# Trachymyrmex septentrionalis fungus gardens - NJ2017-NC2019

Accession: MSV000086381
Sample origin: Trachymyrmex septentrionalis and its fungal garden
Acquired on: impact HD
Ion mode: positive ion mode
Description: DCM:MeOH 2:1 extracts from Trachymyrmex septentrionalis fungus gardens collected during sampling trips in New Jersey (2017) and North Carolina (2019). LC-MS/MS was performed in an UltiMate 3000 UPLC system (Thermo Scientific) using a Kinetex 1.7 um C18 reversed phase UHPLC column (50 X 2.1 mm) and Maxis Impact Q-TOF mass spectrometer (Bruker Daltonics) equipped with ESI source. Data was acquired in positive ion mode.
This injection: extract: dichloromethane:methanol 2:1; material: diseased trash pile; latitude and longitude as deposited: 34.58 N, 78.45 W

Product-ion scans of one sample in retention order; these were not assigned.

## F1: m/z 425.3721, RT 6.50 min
|M/Z|I(rel)|
|---|---|
|123.091|10000|
|229.179|8770|
|241.181|7988|
|109.074|5713|
|95.057|5088|
|227.164|4443|
|273.210|4358|
|119.058|4155|
|173.113|3857|
|121.075|3726|
|159.097|3396|
|199.130|3286|
|149.109|2988|
|135.094|2935|
|133.077|2810|
|145.078|2739|
|201.144|2629|
|137.108|2457|
|185.112|2457|
|147.093|2449|
|187.129|2394|
|255.199|2394|
|175.128|2371|
|157.079|2324|
|163.128|2316|
|171.095|2292|
|407.364|2246|
|161.111|2207|
|215.161|2113|
|242.184|1987|
|81.040|1957|
|107.058|1863|
|214.156|1776|
|189.147|1737|
|243.193|1675|
|203.161|1666|

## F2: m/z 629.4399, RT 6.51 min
|M/Z|I(rel)|
|---|---|
|541.350|10000|
|317.199|7500|
|501.316|5508|
|611.428|4292|
|542.351|4084|
|333.196|4028|
|627.427|2947|
|502.321|2257|
|612.428|2073|
|318.205|1572|
|500.344|1538|
|208.043|1499|
|247.116|1473|
|489.318|1470|
|389.222|1451|
|335.212|1414|
|277.204|1293|
|499.341|1232|
|438.340|1090|
|355.064|823|
|334.199|771|
|609.415|767|
|626.451|767|
|291.109|762|
|543.362|762|
|299.058|651|
|261.132|646|
|445.290|638|
|513.350|629|
|237.097|582|
|319.214|577|
|133.074|556|
|390.225|556|
|439.349|556|
|613.425|547|
|275.189|539|

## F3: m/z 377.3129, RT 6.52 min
|M/Z|I(rel)|
|---|---|
|157.080|10000|
|377.313|7007|
|159.095|5376|
|149.109|1439|
|158.082|1322|
|171.094|1164|
|142.055|994|
|251.165|969|
|375.295|966|
|197.117|944|
|95.056|869|
|155.063|853|
|160.100|846|
|237.149|823|
|183.096|761|
|195.099|753|
|209.114|741|
|107.058|726|
|69.036|671|
|249.150|648|
|252.170|626|
|253.177|593|
|185.114|586|
|235.133|528|
|143.060|526|
|83.055|508|
|223.131|478|
|211.134|435|
|135.094|413|
|121.076|406|
|199.131|403|
|93.041|393|
|141.044|391|
|81.040|368|
|123.090|363|
|173.113|345|

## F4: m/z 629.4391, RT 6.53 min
|M/Z|I(rel)|
|---|---|
|501.315|10000|
|541.347|8667|
|317.198|7100|
|629.436|6514|
|627.422|4575|
|542.353|3601|
|333.195|3457|
|611.429|3330|
|502.318|2910|
|355.060|2345|
|318.203|2207|
|299.050|1736|
|335.212|1261|
|609.413|1210|
|277.202|1206|
|612.434|1206|
|500.345|1076|
|207.081|998|
|489.317|963|
|179.124|939|
|335.247|919|
|626.445|860|
|319.208|821|
|543.346|805|
|247.115|786|
|261.132|778|
|334.194|778|
|303.181|758|
|438.337|750|
|223.046|742|
|81.038|679|
|351.244|656|
|459.305|652|
|503.319|644|
|499.337|640|
|439.353|629|

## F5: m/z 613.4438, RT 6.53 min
|M/Z|I(rel)|
|---|---|
|613.443|10000|
|595.433|5254|
|596.436|2432|
|317.198|2261|
|611.428|1539|
|318.201|651|
|319.215|531|
|597.437|428|
|335.212|341|
|355.061|278|
|421.337|230|
|320.217|177|
|333.198|171|
|610.418|153|
|439.350|141|
|610.302|139|
|336.209|127|
|422.344|126|
|411.355|122|
|187.091|114|
|284.998|114|

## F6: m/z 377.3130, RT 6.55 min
|M/Z|I(rel)|
|---|---|
|157.079|10000|
|377.313|5454|
|159.095|4641|
|158.083|1175|
|171.096|969|
|251.164|897|
|142.054|801|
|149.110|789|
|197.115|776|
|375.297|728|
|253.180|608|
|95.057|599|
|160.100|586|
|211.130|557|
|107.058|519|
|252.173|511|
|250.157|507|
|121.075|495|
|135.093|492|
|183.097|492|
|237.148|489|
|209.114|464|
|225.148|455|
|195.098|406|
|249.149|393|
|223.131|379|
|143.061|356|
|81.039|340|
|235.132|331|
|129.045|327|
|185.111|307|
|172.099|275|
|93.039|256|
|123.090|256|
|109.073|250|
|199.130|241|

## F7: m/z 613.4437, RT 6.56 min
|M/Z|I(rel)|
|---|---|
|613.444|10000|
|595.432|4387|
|611.429|3103|
|317.198|2634|
|596.437|1790|
|319.215|639|
|318.201|620|
|335.209|549|
|355.064|514|
|597.441|346|
|610.305|278|
|356.063|257|
|223.046|203|
|371.095|190|
|285.000|178|
|336.212|163|
|501.314|163|
|359.017|145|
|225.026|144|
|421.341|138|
|277.205|115|
|320.219|97|
|149.110|94|
|611.307|92|
|149.023|90|

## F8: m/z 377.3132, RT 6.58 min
|M/Z|I(rel)|
|---|---|
|157.079|10000|
|377.312|8584|
|159.095|4492|
|251.166|1464|
|252.171|1331|
|158.083|1274|
|253.180|1208|
|171.096|1112|
|81.039|974|
|237.149|877|
|107.057|818|
|149.110|757|
|225.150|723|
|375.299|709|
|211.132|691|
|209.116|688|
|195.098|640|
|109.075|632|
|155.063|616|
|161.113|611|
|95.055|557|
|160.100|555|
|142.055|544|
|183.097|544|
|169.083|536|
|185.112|504|
|197.115|488|
|135.093|469|
|249.148|469|
|223.130|443|
|143.060|440|
|196.102|427|
|181.084|397|
|199.127|371|
|129.045|365|
|250.156|365|

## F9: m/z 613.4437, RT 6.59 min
|M/Z|I(rel)|
|---|---|
|611.429|10000|
|613.443|4910|
|317.198|4124|
|595.434|1920|
|355.060|970|
|596.437|725|
|318.204|717|
|284.996|598|
|335.209|583|
|223.049|457|
|299.050|338|
|356.063|332|
|359.019|239|
|357.058|226|
|224.049|219|
|371.090|213|
|225.028|211|

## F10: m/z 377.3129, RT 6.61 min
|M/Z|I(rel)|
|---|---|
|157.079|10000|
|377.313|7700|
|159.095|6079|
|158.083|1456|
|171.097|1166|
|251.166|1028|
|253.178|986|
|107.058|840|
|252.173|793|
|197.114|782|
|142.056|776|
|183.098|735|
|250.156|724|
|237.148|693|
|293.216|652|
|225.147|646|
|149.109|630|
|160.099|613|
|211.133|611|
|375.296|600|
|95.056|586|
|199.129|564|
|184.097|461|
|69.038|448|
|135.092|448|
|209.117|417|
|119.057|403|
|93.039|392|
|143.063|384|
|223.129|381|
|129.042|378|
|121.075|348|
|196.108|343|
|81.039|332|
|213.147|323|
|155.065|309|

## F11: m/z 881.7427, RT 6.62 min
|M/Z|I(rel)|
|---|---|
|441.368|10000|
|442.372|3291|
|119.060|1254|
|451.314|1156|
|767.293|1091|
|807.325|905|
|649.212|553|
|689.244|535|
|443.376|493|
|768.294|421|
|452.318|317|
|808.326|246|

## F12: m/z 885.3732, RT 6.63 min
|M/Z|I(rel)|
|---|---|
|441.368|10000|
|442.371|5073|
|885.371|4719|
|119.059|3013|
|767.292|2649|
|807.326|1820|
|689.245|1644|
|768.297|1393|
|649.211|1086|
|808.328|1012|
|443.375|955|
|690.247|640|
|650.215|416|
|571.165|396|
|495.130|366|
|377.049|340|
|769.304|338|
|729.276|335|
|120.063|298|
|91.024|266|
|809.331|235|
|455.096|227|
|883.593|210|

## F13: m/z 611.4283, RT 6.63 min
|M/Z|I(rel)|
|---|---|
|611.428|10000|
|317.199|3064|
|608.294|989|
|318.201|693|
|548.270|618|
|609.297|546|
|549.277|188|
|319.209|120|
|333.192|109|
|608.457|87|
|355.063|82|
|335.206|81|
|609.414|72|
|608.664|71|
|609.497|69|
|135.093|68|
|223.048|66|
|261.207|64|
|547.268|64|
|462.242|63|
|161.111|61|

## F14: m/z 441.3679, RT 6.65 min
|M/Z|I(rel)|
|---|---|
|441.368|10000|
|439.352|6460|
|287.225|1799|
|149.074|1234|
|233.175|972|
|135.092|881|
|189.146|802|
|121.076|781|
|95.056|646|
|191.161|608|
|137.108|562|
|109.074|562|
|235.154|544|
|177.144|537|
|133.077|536|
|123.091|514|
|288.227|509|
|149.110|499|
|119.060|479|
|147.094|476|
|215.163|459|
|175.128|436|
|423.356|417|
|107.058|400|
|161.111|351|
|233.139|344|
|173.111|334|
|135.056|329|
|301.204|322|
|187.129|307|
|159.096|304|
|163.091|304|
|177.108|295|
|205.141|288|
|163.127|282|
|205.179|271|

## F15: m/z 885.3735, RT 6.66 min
|M/Z|I(rel)|
|---|---|
|885.371|10000|
|119.059|5879|
|767.292|5752|
|807.325|3970|
|689.244|3315|
|768.296|2847|
|649.211|2737|
|441.366|2556|
|808.327|1951|
|442.373|1289|
|690.248|1140|
|650.214|966|
|769.297|862|
|377.046|858|
|120.063|851|
|809.333|795|
|495.126|785|
|91.025|729|
|571.163|690|
|729.275|638|
|455.097|589|
|443.376|440|
|883.597|406|
|691.254|316|
|573.175|275|
|572.169|274|
|313.181|240|
|83.017|231|
|651.221|227|
|730.273|227|
|439.354|223|
|531.124|216|
|235.132|211|
|770.303|211|
|882.593|196|
|440.353|187|

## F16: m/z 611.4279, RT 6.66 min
|M/Z|I(rel)|
|---|---|
|611.429|10000|
|317.199|3621|
|608.295|842|
|548.276|682|
|318.201|626|
|609.298|376|
|608.669|274|
|549.276|235|
|277.204|219|
|355.063|214|
|608.463|187|
|333.192|162|
|597.442|161|
|609.412|134|
|609.665|128|
|81.038|122|
|319.210|120|
|295.212|102|
|608.410|102|
|296.218|97|
|135.094|94|
|335.214|94|
|598.463|82|
|547.271|81|
|109.074|80|
|95.056|78|
|209.099|75|
|311.285|73|

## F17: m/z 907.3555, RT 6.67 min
|M/Z|I(rel)|
|---|---|
|907.355|10000|
|439.357|377|
|904.640|328|
|440.357|287|
|905.582|279|
|904.589|216|
|135.095|199|
|903.670|190|
|471.349|180|
|259.155|167|
|441.378|159|
|903.589|152|
|184.052|126|
|905.517|113|
|297.227|110|
|473.346|110|
|905.717|109|
|469.370|107|
|447.272|106|
|219.085|102|
|467.362|98|
|903.516|98|
|235.155|96|
|477.415|92|

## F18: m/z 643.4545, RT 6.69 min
|M/Z|I(rel)|
|---|---|
|643.454|10000|
|335.210|1080|
|641.440|779|
|331.218|717|
|640.424|317|
|336.217|281|
|317.199|279|
|332.222|241|
|349.232|228|
|347.210|172|
|277.200|166|
|333.201|153|
|318.205|134|
|115.062|126|
|516.336|117|
|331.180|108|
|640.531|102|
|203.086|101|
|365.217|101|
|189.100|95|
|163.091|93|
|133.078|86|
|313.267|86|
|387.207|86|
|337.218|83|
|187.130|81|
|504.327|80|
|607.438|80|
|251.220|79|
|625.384|77|
|253.131|76|
|421.345|76|

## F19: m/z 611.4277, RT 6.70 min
|M/Z|I(rel)|
|---|---|
|611.426|10000|
|317.199|7979|
|608.672|4346|
|548.272|2812|
|609.451|2720|
|597.445|2418|
|319.211|2277|
|608.453|2069|
|135.091|1853|
|608.288|1759|
|318.201|1571|
|295.214|1355|
|608.409|1298|
|321.233|1138|
|598.450|1129|
|609.674|1110|
|609.293|1091|
|125.071|1035|
|333.194|997|
|133.074|865|
|199.132|847|
|121.077|837|
|279.216|800|
|161.111|781|
|231.194|781|
|315.182|706|
|547.271|668|
|211.115|640|
|179.122|621|

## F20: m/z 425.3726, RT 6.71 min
|M/Z|I(rel)|
|---|---|
|109.074|10000|
|135.093|8999|
|149.110|7046|
|133.077|7002|
|121.075|6826|
|161.111|6382|
|95.056|6211|
|123.091|6211|
|175.127|6211|
|189.145|5806|
|147.094|5688|
|163.127|5249|
|205.178|5220|
|107.058|4900|
|425.372|4746|
|203.162|4041|
|137.108|3997|
|177.143|3921|
|407.363|3650|
|119.059|3625|
|217.178|2710|
|191.160|2695|
|201.146|2639|
|187.128|2617|
|245.211|2502|
|231.196|2471|
|207.157|2306|
|215.163|2294|
|159.094|2288|
|269.213|2256|
|271.230|2250|
|173.113|2167|
|243.196|2039|
|329.276|1874|
|145.078|1733|
|311.263|1697|

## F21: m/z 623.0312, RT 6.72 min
|M/Z|I(rel)|
|---|---|
|623.032|10000|
|540.004|8546|
|477.986|3101|
|558.016|2567|
|393.963|1670|
|475.990|1657|
|455.982|1513|
|413.971|1106|
|415.967|1031|
|541.006|931|
|331.944|857|
|351.950|640|
|457.978|495|
|353.948|448|
|287.937|410|
|395.960|382|

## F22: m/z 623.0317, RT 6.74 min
|M/Z|I(rel)|
|---|---|
|623.031|10000|
|540.004|8867|
|477.985|3314|
|558.016|2827|
|475.990|1985|
|393.964|1798|
|455.982|1707|
|413.971|1263|
|331.944|1035|
|415.966|900|
|541.007|848|
|351.951|635|
|457.979|443|
|287.935|416|
|269.923|412|
|289.933|397|
|353.948|396|
|290.916|368|

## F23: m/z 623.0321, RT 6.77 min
|M/Z|I(rel)|
|---|---|
|623.031|10000|
|540.004|8727|
|477.986|3311|
|558.015|2743|
|393.964|1972|
|475.990|1558|
|455.983|1324|
|413.971|1250|
|415.967|1130|
|541.006|945|
|331.943|937|
|351.951|662|
|289.932|563|
|353.946|515|
|457.981|509|
|478.984|393|
|269.923|384|

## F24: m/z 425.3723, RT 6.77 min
|M/Z|I(rel)|
|---|---|
|109.074|10000|
|135.093|9321|
|121.075|9253|
|107.058|8677|
|133.077|7778|
|149.109|7310|
|147.094|7026|
|175.128|6680|
|123.091|5889|
|95.056|5542|
|161.111|5386|
|189.145|5029|
|163.126|4670|
|205.178|4626|
|217.179|4521|
|137.109|3696|
|119.059|3254|
|203.162|3242|
|177.144|3198|
|201.146|2983|
|271.229|2959|
|191.160|2761|
|425.375|2754|
|159.095|2683|
|173.111|2634|
|187.128|2600|
|105.042|2494|
|245.212|2482|
|231.197|2305|
|145.077|2095|
|215.160|2017|
|243.196|1980|
|257.212|1942|
|407.360|1852|
|81.039|1699|
|423.357|1687|

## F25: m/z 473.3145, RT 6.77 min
|M/Z|I(rel)|
|---|---|
|361.184|10000|
|305.119|6069|
|249.053|2496|
|362.188|2463|
|417.249|1653|
|306.123|1057|
|106.023|563|
|418.252|556|
|250.057|468|
|363.193|445|
|471.337|286|

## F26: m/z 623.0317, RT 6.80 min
|M/Z|I(rel)|
|---|---|
|623.032|10000|
|540.005|8989|
|477.986|3228|
|558.015|2874|
|475.990|2100|
|393.965|1978|
|455.983|1863|
|413.971|1313|
|415.968|1059|
|541.005|1056|
|331.943|881|
|351.951|785|
|457.979|544|
|289.930|495|
|395.960|459|
|373.956|433|
|353.948|427|
|269.924|417|
|559.015|368|

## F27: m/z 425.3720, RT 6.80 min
|M/Z|I(rel)|
|---|---|
|423.318|10000|
|107.058|9824|
|121.075|9194|
|147.093|8325|
|109.074|8149|
|135.093|8071|
|149.110|7651|
|133.077|7261|
|189.145|7158|
|123.091|6597|
|95.056|6509|
|119.058|5493|
|161.111|5112|
|159.094|4951|
|203.162|4314|
|409.340|4260|
|201.147|4102|
|175.128|4075|
|215.161|4038|
|83.056|3640|
|327.257|3552|
|269.214|3313|
|163.128|3232|
|93.041|3057|
|145.079|2939|
|105.041|2791|
|219.158|2693|
|137.108|2639|
|217.177|2595|
|177.143|2551|
|187.129|2515|
|173.113|2507|
|245.211|2427|
|253.182|2339|
|205.177|2329|
|205.141|2321|

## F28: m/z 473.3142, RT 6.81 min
|M/Z|I(rel)|
|---|---|
|361.185|10000|
|305.119|6567|
|249.053|2766|
|362.186|2302|
|106.022|1631|
|417.249|1450|
|306.124|1211|
|250.058|535|
|418.251|384|
|88.008|323|
|454.387|288|
|471.368|266|
|363.192|258|
|147.093|255|
|419.256|244|
|471.331|230|

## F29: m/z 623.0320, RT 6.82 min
|M/Z|I(rel)|
|---|---|
|623.032|10000|
|540.004|7557|
|477.985|3001|
|558.015|2382|
|475.989|1671|
|393.963|1431|
|413.971|1273|
|455.984|1268|
|415.966|1201|
|331.944|803|
|541.007|800|
|351.952|640|
|289.932|521|
|353.948|440|
|457.980|422|
|478.983|391|
|287.935|390|
|373.956|370|
|333.940|348|

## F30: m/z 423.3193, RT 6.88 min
|M/Z|I(rel)|
|---|---|
|423.318|10000|
|135.092|585|
|285.212|548|
|173.115|533|
|161.112|528|
|159.097|491|
|147.095|426|
|95.057|396|
|177.144|396|
|133.078|383|
|107.059|362|
|83.054|339|
|145.078|339|
|171.095|337|
|149.110|327|
|163.125|318|
|257.211|313|
|269.213|309|
|409.337|302|
|157.082|295|
|421.252|295|
|243.199|293|
|121.076|270|
|173.071|260|
|405.342|258|
|105.041|256|
|365.277|253|
|137.107|244|
|123.090|240|
|109.073|233|
|420.344|233|
|421.345|233|
|151.126|228|
|201.147|205|
|213.149|205|
|421.203|205|

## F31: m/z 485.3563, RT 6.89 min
|M/Z|I(rel)|
|---|---|
|485.356|10000|
|375.201|1370|
|483.341|1339|
|319.135|754|
|121.076|419|
|263.071|410|
|376.200|289|
|135.093|211|
|219.049|188|
|237.100|182|
|175.130|174|
|283.252|174|
|455.305|159|
|125.104|151|
|228.215|146|
|442.394|140|
|256.249|130|
|482.364|126|

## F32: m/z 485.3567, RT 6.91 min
|M/Z|I(rel)|
|---|---|
|485.355|10000|
|375.199|4973|
|319.136|3320|
|483.341|1232|
|376.205|1229|
|263.069|900|
|431.269|625|
|135.093|509|
|320.135|451|
|283.250|421|
|255.216|326|
|191.161|323|
|119.059|248|
|123.093|238|

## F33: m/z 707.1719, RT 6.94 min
|M/Z|I(rel)|
|---|---|
|707.171|10000|
|357.059|1578|
|355.060|1342|
|361.018|1050|
|356.061|906|
|299.053|673|
|705.508|657|
|223.047|621|
|358.064|610|
|285.000|580|
|301.047|580|
|286.997|571|
|360.022|571|
|359.021|556|
|184.053|550|
|431.082|528|
|225.040|461|
|300.052|431|
|167.033|418|
|704.522|410|
|373.087|403|
|371.089|358|
|224.052|328|
|281.040|285|
|429.083|280|
|73.013|278|
|362.015|244|
|430.084|244|
|147.093|239|
|282.041|218|
|359.065|218|
|423.350|218|
|239.075|216|
|302.053|216|
|226.025|213|
|341.011|211|

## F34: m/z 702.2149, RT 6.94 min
|M/Z|I(rel)|
|---|---|
|355.061|10000|
|299.051|4495|
|359.020|4392|
|223.046|3462|
|356.061|3420|
|284.998|3103|
|371.094|2062|
|357.058|1953|
|225.028|1671|
|167.035|1202|
|429.086|1183|
|300.053|1157|
|297.069|1138|
|360.023|1108|
|341.010|1078|
|430.086|940|
|281.039|778|
|285.998|769|
|224.048|742|
|372.093|696|
|373.084|650|
|699.515|561|
|374.070|528|
|361.018|517|
|446.114|515|
|266.984|493|
|358.060|493|
|301.049|482|
|73.015|444|
|431.082|436|
|286.998|431|
|445.115|417|
|239.081|398|
|700.532|379|
|342.007|309|
|344.969|301|

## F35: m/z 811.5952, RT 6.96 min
|M/Z|I(rel)|
|---|---|
|811.593|10000|
|723.509|6250|
|683.475|3594|
|724.511|2367|
|809.574|2175|
|571.377|1854|
|684.476|1567|
|808.559|1548|
|793.580|1522|
|389.174|1156|
|794.587|905|
|725.511|824|
|682.504|744|
|572.384|668|
|795.596|663|
|301.112|653|
|367.278|643|
|714.497|613|
|641.454|608|
|183.081|598|
|695.505|548|
|585.397|543|
|285.117|538|
|746.488|538|
|390.174|508|
|411.300|508|
|737.511|503|
|169.025|497|
|125.070|493|
|423.357|467|
|499.355|467|
|383.325|462|
|199.077|457|
|184.052|452|
|385.209|447|
|227.150|422|

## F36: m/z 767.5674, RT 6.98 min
|M/Z|I(rel)|
|---|---|
|767.567|10000|
|679.476|7510|
|680.479|3889|
|639.447|3455|
|764.505|3406|
|345.145|2468|
|749.555|1797|
|590.514|1777|
|765.519|1661|
|527.354|1637|
|290.234|1158|
|323.246|1134|
|750.561|1126|
|681.488|1066|
|572.503|1054|
|640.449|1054|
|455.331|919|
|541.366|859|
|638.472|854|
|591.514|782|
|278.236|751|
|763.490|747|
|597.437|743|
|184.055|707|
|241.091|695|
|592.515|691|
|569.405|683|
|651.478|675|
|213.054|659|
|308.248|583|
|279.219|571|
|423.356|571|
|367.278|567|
|555.377|551|
|339.240|519|
|429.370|511|

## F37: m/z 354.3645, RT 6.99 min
|M/Z|I(rel)|
|---|---|
|354.365|10000|
|284.283|4019|
|285.287|777|
|102.064|223|
|158.132|202|
|116.082|151|
|88.045|150|
|95.055|95|
|172.149|91|
|312.310|85|

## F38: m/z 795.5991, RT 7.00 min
|M/Z|I(rel)|
|---|---|
|795.600|10000|
|793.579|989|
|792.559|974|
|429.374|199|
|184.054|171|
|261.208|165|
|259.153|136|
|423.355|117|
|149.108|113|
|173.114|113|
|271.224|111|
|305.237|98|
|134.067|95|
|517.359|90|
|225.032|86|
|335.210|85|

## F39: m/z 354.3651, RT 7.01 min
|M/Z|I(rel)|
|---|---|
|354.365|10000|
|284.283|4634|
|285.287|641|
|102.063|201|
|88.045|106|

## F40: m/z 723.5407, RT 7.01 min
|M/Z|I(rel)|
|---|---|
|723.540|10000|
|635.449|8423|
|636.458|4656|
|301.114|4365|
|595.416|3577|
|483.323|2632|
|705.534|2397|
|706.530|1515|
|197.059|1493|
|497.343|1301|
|721.518|1274|
|539.382|1223|
|607.456|1188|
|596.419|1179|
|484.329|1162|
|721.488|1105|
|339.240|1088|
|685.435|975|
|262.242|936|
|637.460|922|
|593.443|909|
|594.445|897|
|511.363|879|
|367.271|862|
|213.057|809|
|553.409|779|
|385.211|723|
|626.444|705|
|241.089|666|
|720.544|652|
|279.220|648|
|411.304|648|
|583.415|627|
|81.038|587|
|597.429|574|
|295.211|544|
